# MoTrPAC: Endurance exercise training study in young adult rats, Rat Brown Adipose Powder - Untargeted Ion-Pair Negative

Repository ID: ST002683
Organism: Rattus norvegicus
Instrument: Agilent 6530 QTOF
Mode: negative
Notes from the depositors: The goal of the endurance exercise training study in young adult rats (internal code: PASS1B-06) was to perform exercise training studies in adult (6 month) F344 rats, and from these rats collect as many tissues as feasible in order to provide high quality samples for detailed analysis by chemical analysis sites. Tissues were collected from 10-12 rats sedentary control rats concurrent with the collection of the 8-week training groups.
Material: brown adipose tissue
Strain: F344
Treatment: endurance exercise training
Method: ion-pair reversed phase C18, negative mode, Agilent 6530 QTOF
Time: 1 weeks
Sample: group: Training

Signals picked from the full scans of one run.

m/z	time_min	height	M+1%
154.062	1.18	1.3e4	-
980.016	1.20	1.6e4	-
220.119	1.22	9.4e4	-
146.083	1.22	3.8e4	-
104.036	1.22	2.6e4	-
179.056	1.22	1.6e4	-
131.047	1.22	1.2e4	-
145.062	1.23	8.8e4	9
316.117	1.23	2.7e4	-
402.165	1.23	2.4e4	-
306.168	1.23	2.3e4	-
242.080	1.23	1.5e4	-
214.049	1.23	1.4e4	-
500.168	1.23	1.0e4	-
410.128	1.25	1.1e5	15
381.110	1.25	1.0e5	14
660.157	1.25	5.9e4	23
785.172	1.25	4.5e4	-
910.186	1.25	3.9e4	-
1035.201	1.25	3.3e4	-
535.142	1.25	1.4e4	-
499.052	1.27	2.1e5	14
874.096	1.27	1.8e5	25
749.081	1.27	1.6e5	20
999.111	1.27	1.2e5	-
624.067	1.27	1.2e5	19
1124.125	1.27	9.9e4	-
1131.196	1.27	5.0e4	-
1001.108	1.27	4.9e4	-
1006.181	1.27	4.2e4	-
1133.195	1.27	2.2e4	-
1008.179	1.27	1.5e4	-
839.122	1.27	1.2e4	-
589.093	1.27	1.2e4	-
758.151	1.27	1.2e4	-
124.008	1.28	4.5e5	3
249.023	1.28	2.6e5	7
880.151	1.28	8.7e4	-
755.136	1.28	7.4e4	-
374.037	1.28	2.0e4	17
505.107	1.30	1.3e5	-
630.121	1.30	1.1e5	-
636.176	1.30	1.0e5	29
886.205	1.30	7.2e4	34
892.259	1.30	5.5e4	-
79.958	1.30	4.3e4	-
761.190	1.30	4.2e4	-
380.092	1.30	3.6e4	-
507.105	1.30	2.3e4	-
762.204	1.30	2.0e4	-
511.161	1.32	8.1e4	18
773.300	1.32	3.8e4	27
898.314	1.32	2.9e4	37
904.368	1.32	2.4e4	-
767.245	1.32	2.2e4	-
387.164	1.32	1.6e4	-
1166.506	1.32	1.5e4	-
643.247	1.32	1.0e4	-
779.355	1.33	2.2e5	31
88.041	1.33	1.2e5	5
130.063	1.33	1.2e5	6
1172.562	1.33	6.3e4	47
648.286	1.33	6.0e4	24
367.107	1.33	5.7e4	13
386.147	1.33	4.2e4	-
654.340	1.33	3.6e4	28
392.202	1.33	3.3e4	-
517.216	1.33	3.3e4	-
261.132	1.33	3.0e4	-
785.410	1.33	2.6e4	-
1178.617	1.33	2.6e4	-
523.271	1.33	1.9e4	-
255.077	1.33	1.8e4	-
310.126	1.33	1.6e4	-
366.110	1.33	1.5e4	-
910.424	1.33	1.3e4	43
595.318	1.35	4.2e4	24
851.401	1.35	3.3e4	40
857.456	1.35	2.4e4	40
464.248	1.35	1.9e4	-
397.117	1.35	1.3e4	-
452.138	1.35	1.2e4	20
283.114	1.37	1.1e4	15
228.082	1.38	1.6e4	-
255.111	1.40	4.2e4	12
173.094	1.40	2.1e4	-
140.012	1.42	3.3e4	-
242.080	1.42	1.6e4	-
78.960	1.42	1.3e4	-
116.072	1.43	4.5e4	-
296.135	1.45	1.0e4	14
274.061	1.48	1.1e4	13
111.020	1.68	1.4e4	-
230.047	1.78	1.7e4	11
148.044	1.80	2.7e4	-
375.134	1.80	1.5e4	20
319.077	1.80	1.3e4	12
226.083	1.81	2.1e4	12
306.033	1.81	1.6e4	15
388.036	1.81	1.2e4	20
234.976	1.96	1.9e4	-
141.017	2.03	2.1e4	8
398.983	2.03	1.3e4	16
217.004	2.05	3.9e4	8
381.010	2.05	1.9e4	15
299.007	2.05	1.9e4	-
374.994	2.05	1.2e4	21
480.985	2.05	1.0e4	29
556.971	2.05	1.0e4	27
980.018	2.08	4.6e5	22
1037.932	2.08	1.5e5	33
982.993	2.08	4.0e4	-
1051.947	2.08	2.5e4	-
463.013	2.08	1.5e4	-
338.057	2.13	1.1e4	15
180.067	2.18	5.2e4	12
383.125	2.18	1.5e4	25
409.130	2.20	1.0e4	22
333.143	2.21	2.2e4	20
283.164	2.21	2.2e4	-
480.203	2.21	1.0e4	-
151.026	2.26	2.5e4	6
212.091	2.36	2.1e4	-
441.153	2.36	1.8e4	25
447.172	2.38	1.4e4	-
530.199	2.38	1.3e4	27
377.122	2.38	1.2e4	26
283.164	2.40	6.3e4	16
130.088	2.40	4.1e4	9
436.242	2.40	3.4e4	18
430.223	2.40	3.0e4	18
289.184	2.40	2.7e4	8
288.077	2.40	2.1e4	-
365.169	2.40	2.1e4	18
589.319	2.40	1.9e4	28
512.227	2.40	1.8e4	25
583.300	2.40	1.7e4	30
518.245	2.40	1.7e4	21
442.261	2.40	1.5e4	19
448.195	2.40	1.3e4	27
601.271	2.40	1.1e4	29
243.062	2.41	4.8e4	14
374.157	2.41	4.6e4	17
359.150	2.41	2.6e4	19
380.177	2.41	1.0e4	-
459.125	2.43	1.1e4	24
294.095	2.43	1.0e4	-
116.929	2.45	9.5e4	-
130.945	2.45	1.8e4	15
370.080	2.46	1.6e4	-
117.929	2.46	1.1e4	-
452.083	2.48	1.1e4	-
141.017	2.51	1.6e4	-
234.976	2.53	1.7e4	-
217.003	2.56	2.8e4	8
381.009	2.60	1.1e4	-
299.006	2.63	1.4e4	-
216.854	2.63	1.2e4	-
267.074	3.63	1.6e4	13
331.047	3.74	1.6e4	16
183.971	3.74	1.4e4	-
245.971	3.76	1.7e4	19
315.081	3.78	3.3e4	-
146.046	3.81	3.1e4	-
116.929	3.86	3.0e4	-
267.074	3.86	1.3e4	14
217.003	3.98	1.8e4	-
141.017	3.99	1.0e4	-
234.976	4.03	1.4e4	-
158.939	4.13	1.2e4	18
167.021	4.38	1.9e4	9
183.016	4.41	1.1e4	-
980.018	4.58	3.7e5	22
1037.932	4.58	1.0e5	30
1051.947	4.58	2.4e4	-
1079.942	4.58	2.0e4	-
164.072	4.71	1.4e4	16
547.121	4.96	3.9e4	19
487.100	4.96	3.0e4	22
605.036	4.96	1.2e4	31
425.081	5.17	2.2e4	30
234.976	5.27	1.2e4	13
445.054	5.29	6.0e4	15
217.003	5.34	1.5e4	-
291.989	5.36	1.4e4	-
333.060	5.39	2.4e4	14
135.030	5.44	1.5e4	-
273.039	5.56	6.8e4	10
547.084	5.56	2.7e4	19
372.964	5.56	2.0e4	-
249.979	5.61	1.0e4	-
158.939	5.62	1.7e4	-
173.010	5.69	1.2e4	-
134.047	5.71	8.9e4	9
326.111	5.71	6.3e4	13
439.043	5.71	3.3e4	22
266.090	5.71	3.2e4	12
440.106	5.71	2.9e4	26
116.929	5.71	2.7e4	-
382.030	5.71	2.1e4	17
586.098	5.71	2.1e4	34
511.028	5.71	1.5e4	23
533.186	5.71	1.5e4	21
130.944	5.72	1.3e4	-
302.066	5.72	1.2e4	10
399.028	5.72	1.1e4	20
141.017	5.72	1.0e4	-
59.015	5.89	2.1e4	-
310.203	5.89	1.9e4	21
245.044	5.92	4.3e4	8
465.969	5.94	1.1e4	26
209.031	5.94	9.9e3	10
639.765	5.96	3.6e4	4
298.025	5.96	2.5e4	10
541.789	5.96	2.5e4	-
191.021	5.96	2.5e4	6
443.813	5.96	1.6e4	14
582.068	5.96	1.4e4	11
147.031	5.96	1.1e4	15
194.948	5.97	1.0e5	-
96.971	5.97	8.2e4	-
176.937	5.97	5.1e4	-
78.961	5.97	2.5e4	-
526.825	5.97	1.6e4	-
488.878	5.97	1.1e4	-
888.630	5.97	1.0e4	-
292.925	5.99	4.0e4	-
390.901	5.99	2.3e4	-
624.801	5.99	1.3e4	-
314.906	6.01	2.4e4	-
412.883	6.01	1.9e4	-
532.841	6.02	1.4e4	-
744.759	6.02	1.2e4	-
630.818	6.02	1.2e4	-
134.895	6.06	1.7e5	-
136.892	6.06	5.7e4	-
135.895	6.06	2.2e4	-
132.900	6.06	1.0e4	-
955.972	6.17	1.4e4	-
519.053	6.27	1.5e6	14
779.082	6.27	2.2e5	19
1039.111	6.27	2.8e4	26
259.023	6.29	2.7e5	7
1061.093	6.29	1.1e5	28
801.064	6.29	1.1e5	23
541.034	6.29	5.1e4	14
96.970	6.29	3.0e4	-
356.999	6.29	2.9e4	8
1083.074	6.29	2.0e4	31
817.030	6.29	1.6e4	22
1077.059	6.29	1.6e4	30
639.011	6.29	1.4e4	18
823.046	6.30	1.4e4	23
1010.027	6.40	1.0e4	26
371.036	6.47	3.3e4	9
89.025	6.47	1.5e4	-
217.003	6.54	1.3e4	-
489.042	6.57	1.6e4	11
549.063	6.59	2.0e4	22
378.981	6.59	1.7e4	10
519.052	6.60	4.6e5	13
541.034	6.60	7.8e4	16
525.072	6.60	6.8e4	10
801.063	6.60	5.5e4	22
96.970	6.60	3.0e4	-
1083.074	6.60	2.0e4	32
1061.091	6.60	2.0e4	27
639.010	6.60	1.6e4	17
265.043	6.60	1.5e4	-
281.004	6.60	1.3e4	11
547.055	6.60	1.2e4	-
563.016	6.60	1.1e4	17
807.083	6.60	1.1e4	20
259.023	6.62	1.7e5	8
358.948	6.62	3.5e4	18
823.046	6.62	2.5e4	25
356.998	6.62	1.8e4	11
921.022	6.62	1.3e4	26
660.993	6.62	1.2e4	17
203.083	6.64	2.7e4	16
485.094	6.64	1.9e4	25
116.929	6.67	1.1e4	-
341.025	6.69	2.0e4	-
453.019	6.70	3.6e4	12
713.048	6.72	1.9e4	16
431.037	6.74	1.9e5	13
625.033	6.74	4.5e4	16
819.028	6.74	1.5e4	18
885.063	6.74	1.1e4	23
343.021	6.75	6.7e5	7
171.007	6.75	3.4e5	4
537.017	6.75	1.0e5	11
78.960	6.75	4.5e4	-
709.030	6.75	4.4e4	16
515.035	6.75	2.9e4	-
797.046	6.75	2.3e4	20
991.041	6.75	2.0e4	21
440.990	6.75	1.5e4	15
897.009	6.75	1.4e4	16
472.063	6.75	1.3e4	18
1179.019	6.75	1.1e4	25
903.025	6.77	2.4e4	19
731.012	6.77	1.9e4	17
462.978	6.77	1.5e4	10
552.983	6.77	1.4e4	14
1091.005	6.77	1.1e4	48
570.955	6.77	1.1e4	22
724.997	6.77	1.1e4	20
365.003	6.79	7.9e4	9
558.999	6.79	1.8e4	-
270.932	6.79	1.4e4	16
386.985	6.79	1.2e4	-
297.036	6.82	4.1e4	8
103.041	6.82	1.4e4	-
485.015	6.82	1.2e4	-
330.974	6.82	1.1e4	-
491.031	6.82	1.1e4	-
417.049	6.84	1.2e4	-
423.065	6.84	1.1e4	-
478.090	6.87	3.8e4	19
306.077	6.89	2.1e5	14
80.917	6.89	6.0e4	-
78.919	6.89	5.6e4	-
500.072	6.89	2.1e4	20
300.048	6.89	1.6e4	12
328.059	6.90	3.8e4	12
635.142	6.90	2.1e4	26
473.102	6.90	1.6e4	-
404.046	6.90	1.3e4	-
406.003	6.90	1.1e4	-
426.033	6.90	1.0e4	-
166.018	6.92	4.4e4	6
366.027	6.97	2.4e4	11
299.006	7.04	1.1e4	-
116.929	7.10	1.7e4	-
423.001	7.10	1.2e4	14
217.003	7.12	2.4e4	-
146.966	7.12	1.5e4	-
130.945	7.12	1.4e4	-
141.017	7.12	1.1e4	-
381.009	7.12	1.1e4	17
922.130	7.17	1.1e4	36
760.077	7.19	6.8e4	28
1005.149	7.19	2.2e4	18
834.115	7.19	1.6e4	31
662.103	7.20	1.1e6	26
540.055	7.20	6.4e5	19
993.657	7.20	2.1e5	77
662.604	7.20	5.5e4	-
932.633	7.20	2.1e4	71
601.079	7.20	1.9e4	39
762.029	7.22	2.3e4	37
612.069	7.22	1.4e4	44
744.105	7.24	4.0e4	32
684.084	7.24	4.0e4	27
1004.648	7.24	2.6e4	43
725.097	7.27	2.4e4	-
562.036	7.27	1.9e4	18
644.038	7.27	1.3e4	31
720.052	7.27	1.1e4	-
747.079	7.29	1.6e4	30
146.967	7.30	3.0e4	-
982.991	7.32	3.2e5	21
980.016	7.32	2.4e5	22
1051.946	7.32	1.9e4	34
1037.931	7.32	1.1e4	-
985.153	7.32	1.1e4	45
322.046	7.34	1.9e4	12
61.989	7.34	1.5e4	-
423.000	7.40	1.1e4	-
350.110	7.54	1.0e4	18
422.999	7.64	1.5e4	16
130.945	7.65	2.1e4	-
116.929	7.65	1.7e4	-
234.976	7.65	1.1e4	9
141.017	7.67	1.7e4	7
217.004	7.69	2.9e4	-
214.182	7.69	1.4e4	19
505.001	7.69	1.1e4	18
299.007	7.70	1.7e4	-
381.010	7.70	1.7e4	15
59.015	7.70	1.1e4	-
303.033	7.72	1.9e4	15
325.015	7.72	1.6e4	19
146.966	7.75	2.8e4	-
82.955	7.85	2.2e4	-
647.065	7.88	1.3e5	20
493.027	7.88	2.3e4	21
971.100	7.88	1.4e4	35
421.000	7.88	1.0e4	14
323.029	7.90	2.4e5	12
408.006	7.90	4.5e4	9
345.011	7.90	2.3e4	12
669.047	7.90	2.2e4	23
993.082	7.90	1.2e4	43
146.966	8.20	1.6e4	-
61.989	8.33	2.4e4	-
431.034	8.52	7.3e4	-
346.057	8.53	1.2e6	13
693.120	8.53	1.2e6	26
